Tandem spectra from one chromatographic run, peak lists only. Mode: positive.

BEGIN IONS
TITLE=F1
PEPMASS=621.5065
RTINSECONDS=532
621.504 100
619.451 7
618.438 5
523.388 5
475.982 5
465.320 8
349.249 8
311.301 5
279.243 5
279.200 8
234.173 9
233.175 6
231.193 10
225.932 6
175.130 20
173.153 22
117.095 7
115.112 30
END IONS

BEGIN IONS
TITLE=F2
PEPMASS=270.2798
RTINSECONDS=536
270.281 100
253.134 15
169.118 10
158.160 14
121.104 15
END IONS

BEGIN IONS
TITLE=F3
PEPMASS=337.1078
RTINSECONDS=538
337.110 100
319.295 13
303.303 4
274.262 22
245.227 16
227.196 14
179.103 16
171.141 16
109.097 18
END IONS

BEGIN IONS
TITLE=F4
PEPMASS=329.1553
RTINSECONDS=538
327.248 70
315.778 24
283.158 75
270.171 28
181.084 48
171.114 100
98.979 73
END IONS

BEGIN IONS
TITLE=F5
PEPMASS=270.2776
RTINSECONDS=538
270.274 100
215.142 4
213.183 7
125.096 17
END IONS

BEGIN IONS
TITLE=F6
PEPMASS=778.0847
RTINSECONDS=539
778.077 19
776.514 5
775.552 5
774.575 5
736.026 30
694.983 19
693.991 100
561.996 7
449.950 5
429.950 6
315.942 5
297.931 8
269.934 5
266.935 5
231.912 5
125.058 6
117.093 8
88.045 5
END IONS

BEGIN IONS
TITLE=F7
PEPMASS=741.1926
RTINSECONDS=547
505.102 12
504.107 19
503.109 45
431.082 12
430.092 15
429.085 21
416.038 10
415.039 13
360.033 12
359.027 33
355.074 20
301.062 16
300.063 21
299.063 100
281.052 19
267.005 9
239.092 26
225.044 10
END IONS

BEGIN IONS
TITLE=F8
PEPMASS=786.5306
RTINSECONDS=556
783.544 8
664.455 29
663.445 73
608.405 8
607.392 32
552.322 13
551.325 23
496.275 11
495.286 19
495.240 16
439.220 9
439.193 16
273.206 10
255.227 8
175.132 13
158.119 8
125.089 14
124.087 100
END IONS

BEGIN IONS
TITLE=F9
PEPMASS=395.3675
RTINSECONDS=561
378.281 68
377.294 50
299.129 100
287.262 56
281.124 49
267.156 85
255.206 67
251.173 57
239.141 51
229.166 63
203.189 77
188.156 77
150.134 59
147.121 62
145.093 74
127.109 87
111.116 85
93.067 69
END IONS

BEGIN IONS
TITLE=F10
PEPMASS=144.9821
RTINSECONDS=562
144.981 100
131.961 15
123.963 2
122.972 4
121.966 91
103.955 12
END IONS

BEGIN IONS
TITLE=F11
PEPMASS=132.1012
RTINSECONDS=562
132.099 68
122.063 7
122.018 5
121.967 100
END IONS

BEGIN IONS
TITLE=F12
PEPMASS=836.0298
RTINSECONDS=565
836.036 100
833.676 25
808.994 23
807.993 44
777.772 22
655.978 21
443.310 23
407.224 26
359.222 25
319.932 25
307.263 22
296.982 28
292.202 30
281.243 40
231.201 30
203.128 25
175.135 57
165.087 25
END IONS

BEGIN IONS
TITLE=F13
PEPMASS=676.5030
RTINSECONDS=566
407.301 8
349.260 17
291.216 22
251.188 5
234.178 5
233.174 45
231.195 17
176.136 13
175.133 76
174.159 12
173.154 100
173.119 5
118.093 9
117.091 83
116.116 6
115.112 59
115.075 21
101.096 10
END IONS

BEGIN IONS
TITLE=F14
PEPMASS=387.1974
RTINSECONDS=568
385.258 100
371.310 37
341.180 28
209.121 36
195.104 32
167.086 21
END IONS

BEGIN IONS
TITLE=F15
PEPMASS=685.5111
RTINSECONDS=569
487.325 8
429.278 8
371.238 8
307.249 9
291.213 12
289.240 10
272.195 14
249.208 7
233.175 32
231.197 28
214.156 15
185.132 8
175.132 27
174.156 12
173.153 100
117.091 41
115.112 64
101.097 11
END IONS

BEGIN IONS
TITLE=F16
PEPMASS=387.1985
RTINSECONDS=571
387.200 100
385.350 11
385.262 22
348.117 10
341.198 8
325.161 2
299.066 10
145.102 3
END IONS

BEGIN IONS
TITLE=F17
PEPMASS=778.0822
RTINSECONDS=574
778.082 36
736.050 13
695.041 7
694.991 21
693.997 100
561.987 22
541.970 12
449.962 12
389.931 8
317.946 8
315.946 6
310.276 8
309.276 9
297.937 8
295.275 6
281.238 10
268.234 7
245.014 11
END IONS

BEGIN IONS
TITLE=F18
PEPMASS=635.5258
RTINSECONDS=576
635.520 100
633.009 4
615.525 5
572.542 5
440.351 6
408.295 5
403.026 5
354.297 5
345.196 5
337.357 4
316.281 4
233.172 7
207.203 5
199.168 4
163.108 6
125.096 6
117.089 8
89.057 4
END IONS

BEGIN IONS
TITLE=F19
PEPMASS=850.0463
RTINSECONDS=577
850.044 42
809.010 25
807.997 100
675.977 17
581.425 6
523.373 9
349.260 10
291.218 17
245.934 7
233.173 25
231.195 11
189.154 6
175.129 14
174.159 8
173.153 70
118.094 8
117.091 37
115.111 47
END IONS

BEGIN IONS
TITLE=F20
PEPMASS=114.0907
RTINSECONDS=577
114.091 100
96.077 10
END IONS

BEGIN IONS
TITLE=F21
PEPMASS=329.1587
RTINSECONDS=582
329.158 100
327.252 19
327.133 29
312.307 18
287.061 19
283.138 19
282.896 18
269.213 18
268.280 25
268.163 16
262.892 15
197.192 22
189.090 21
173.098 17
163.144 26
153.093 22
125.136 39
123.084 24
END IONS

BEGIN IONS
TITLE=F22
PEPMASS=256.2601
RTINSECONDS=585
256.257 100
239.126 35
213.140 30
197.120 26
165.085 19
123.074 35
END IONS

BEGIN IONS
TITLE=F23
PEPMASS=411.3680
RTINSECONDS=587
409.212 77
331.150 34
249.143 38
236.178 70
231.101 100
205.187 59
162.098 50
137.135 65
END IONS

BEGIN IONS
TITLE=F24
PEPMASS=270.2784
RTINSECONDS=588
270.276 100
268.265 3
253.141 9
251.134 13
193.147 6
167.106 8
161.128 11
END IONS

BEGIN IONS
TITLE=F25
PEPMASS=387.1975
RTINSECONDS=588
387.203 100
385.312 30
385.258 32
385.224 14
385.181 18
363.924 13
342.184 5
341.202 24
339.343 21
327.077 26
317.135 15
281.248 20
255.894 15
207.063 25
169.085 19
149.984 7
132.917 8
114.090 32
END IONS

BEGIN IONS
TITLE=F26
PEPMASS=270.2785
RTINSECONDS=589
270.276 100
212.178 10
195.144 8
101.022 10
94.905 3
END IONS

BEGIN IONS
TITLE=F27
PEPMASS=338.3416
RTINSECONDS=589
321.293 69
319.153 96
315.154 72
290.252 34
283.173 100
253.139 28
224.101 23
217.037 56
209.076 21
193.124 49
183.103 55
171.029 18
121.105 49
101.080 47
END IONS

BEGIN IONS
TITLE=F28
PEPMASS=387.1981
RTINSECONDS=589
387.198 100
385.292 21
385.264 25
225.039 16
223.109 22
END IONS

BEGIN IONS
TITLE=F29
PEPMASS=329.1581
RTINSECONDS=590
329.153 100
327.292 15
327.253 9
311.267 10
307.965 14
283.144 26
270.280 11
263.893 13
255.001 10
199.161 4
176.986 4
141.093 21
109.070 20
95.081 20
END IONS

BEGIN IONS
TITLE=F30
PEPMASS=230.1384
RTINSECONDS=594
213.100 45
200.975 100
110.103 37
93.068 60
END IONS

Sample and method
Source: Homo sapiens
Mass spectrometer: maXis
Preparation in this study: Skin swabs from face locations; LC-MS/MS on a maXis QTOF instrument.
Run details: treatment: Colgate facial cleanser; material: facial skin swab; time: day 14, 84 hours after use
Title: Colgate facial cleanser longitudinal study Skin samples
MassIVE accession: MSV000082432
